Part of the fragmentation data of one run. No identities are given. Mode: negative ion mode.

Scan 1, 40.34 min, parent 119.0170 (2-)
60.975|1.8
73.029|6.2
75.008|4.8
75.033|2.0
76.970|37.4
77.913|1.3
86.348|1.2
94.981|13.3
96.323|1.2
101.006|3.2
117.001|2.1
119.017|100.0
132.519|1.3
137.028|1.8

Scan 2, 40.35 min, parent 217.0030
59.013|100.0
132.982|2.1
174.993|42.2
217.003|7.3

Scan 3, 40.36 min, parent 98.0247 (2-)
70.554|0.8
80.488|0.8
83.320|0.8
88.280|0.8
89.006|0.8
90.043|0.8
92.171|0.8
96.338|0.9
98.025|100.0
107.704|0.9
112.452|1.0

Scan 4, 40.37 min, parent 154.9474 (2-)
54.847|0.9
59.013|0.9
59.594|0.9
72.993|1.9
73.796|1.1
84.727|1.0
88.905|0.9
97.301|1.2
100.143|1.0
109.217|1.0
119.516|0.9
136.937|1.1
154.947|100.0
172.958|8.2

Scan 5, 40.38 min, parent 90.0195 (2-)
50.765|83.9
63.408|90.0
66.425|82.0
66.726|79.0
88.010|84.9
90.020|93.4
93.833|100.0

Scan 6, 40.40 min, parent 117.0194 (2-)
73.029|100.0
99.009|9.5
117.019|23.5

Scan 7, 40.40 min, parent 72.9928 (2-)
51.204|0.6
52.032|0.6
56.482|0.7
65.639|0.8
69.556|0.7
72.993|100.0

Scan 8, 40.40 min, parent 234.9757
59.013|100.0
131.973|7.8
175.963|6.7

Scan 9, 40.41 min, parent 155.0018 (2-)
59.013|31.0
62.370|13.6
65.576|16.1
68.085|13.9
73.142|14.5
95.034|13.8
108.646|13.5
109.394|13.5
114.883|13.4
126.314|18.0
160.401|15.3
162.626|16.2
164.476|13.5
172.958|100.0

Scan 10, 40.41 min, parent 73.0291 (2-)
64.957|0.8
67.350|0.8
73.029|100.0
78.080|0.9
85.158|0.9
87.196|0.8

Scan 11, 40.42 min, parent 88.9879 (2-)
59.013|100.0
60.993|55.3
71.013|3.9
74.948|3.4
75.522|4.6
77.088|4.0
82.464|4.1
88.988|37.2
93.819|4.3
97.299|3.8

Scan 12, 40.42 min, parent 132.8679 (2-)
59.013|3.1
71.013|41.2
72.993|10.0
89.024|6.1
115.004|100.0
132.868|36.0

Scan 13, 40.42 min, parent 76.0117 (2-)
56.605|2.0
57.216|2.0
67.582|2.0
76.012|100.0
78.697|2.1

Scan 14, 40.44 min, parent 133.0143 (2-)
59.013|3.3
71.013|43.0
72.993|10.1
89.024|5.3
115.004|100.0
133.014|39.0

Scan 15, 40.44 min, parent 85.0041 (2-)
50.177|1.5
50.233|1.2
50.256|1.2
54.505|1.2
57.993|11.8
58.227|1.3
58.707|1.3
59.379|1.5
60.145|1.2
69.084|1.5
80.891|1.3
85.004|100.0
96.741|1.5

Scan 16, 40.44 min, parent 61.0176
60.988|7.4
60.993|4.5
61.018|100.0

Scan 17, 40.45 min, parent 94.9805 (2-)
76.970|100.0
94.981|57.9

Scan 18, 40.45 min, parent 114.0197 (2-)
52.019|6.6
58.350|2.4
65.758|2.2
72.993|26.0
80.289|2.6
84.053|2.2
86.025|2.8
96.009|100.0
107.567|2.6
108.328|2.6
114.020|14.9

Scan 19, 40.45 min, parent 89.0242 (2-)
50.571|3.3
51.715|4.0
54.319|3.8
56.193|3.5
59.013|100.0
60.993|60.9
64.688|3.9
66.365|4.4
69.396|4.1
70.490|4.0
74.639|4.3
82.401|4.8
89.024|59.1
101.024|4.2

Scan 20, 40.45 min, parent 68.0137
50.003|57.1
65.998|2.9
68.014|100.0

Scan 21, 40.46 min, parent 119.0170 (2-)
60.975|2.3
67.256|1.4
73.029|5.6
75.008|6.4
75.033|1.9
76.970|41.0
83.663|1.5
89.710|1.6
94.981|15.9
100.350|1.7
101.006|2.0
117.001|2.3
119.017|100.0
123.865|1.6

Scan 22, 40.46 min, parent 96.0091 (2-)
52.019|57.2
52.809|6.9
53.330|7.6
56.553|7.5
68.014|31.6
69.641|8.5
72.075|7.7
77.969|54.5
78.959|7.7
83.023|7.8
90.532|8.1
91.669|7.8
96.009|100.0
98.010|7.7

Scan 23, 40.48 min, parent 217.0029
59.013|100.0
174.993|44.7
217.003|7.1

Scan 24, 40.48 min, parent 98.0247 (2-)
58.712|0.8
61.474|0.8
66.209|0.8
71.931|0.7
74.750|0.8
77.427|0.9
78.184|0.9
81.502|0.8
91.298|0.8
98.025|100.0

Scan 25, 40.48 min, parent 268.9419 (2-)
164.931|49.2
166.911|98.2
182.942|12.9
184.921|38.4
208.921|58.9
226.932|100.0

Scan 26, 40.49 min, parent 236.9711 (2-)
59.013|100.0
133.968|10.5
176.971|3.8
177.958|6.5
194.982|22.2

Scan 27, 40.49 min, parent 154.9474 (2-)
59.013|2.8
70.378|1.1
72.993|1.7
78.958|1.1
80.748|1.0
96.949|1.2
98.982|1.1
105.195|1.3
121.743|1.0
123.010|1.1
135.457|1.0
144.938|1.2
154.947|100.0
172.958|6.3

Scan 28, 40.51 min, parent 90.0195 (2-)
63.295|39.8
67.139|40.4
75.586|45.6
84.090|45.4
90.020|100.0
96.897|44.5
100.032|40.9

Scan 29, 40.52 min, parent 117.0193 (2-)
73.029|100.0
99.009|10.0
117.019|24.3

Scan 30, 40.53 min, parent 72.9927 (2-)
50.997|0.6
52.792|0.6
58.225|0.7
58.993|0.7
61.164|0.7
62.908|0.8
70.477|0.7
70.703|0.7
72.993|100.0
87.147|0.7
89.794|0.7

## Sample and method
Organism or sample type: Mus musculus
Acquired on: Thermo Exactive Plus Orbitrap
Study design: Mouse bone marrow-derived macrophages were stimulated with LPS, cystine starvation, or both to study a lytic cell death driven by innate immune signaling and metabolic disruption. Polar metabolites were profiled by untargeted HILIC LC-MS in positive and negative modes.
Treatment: cystine starvation plus LPS
Genotype: wild type
Material: bone marrow-derived macrophages
Time: 9 h
Method: HILIC, negative mode
Data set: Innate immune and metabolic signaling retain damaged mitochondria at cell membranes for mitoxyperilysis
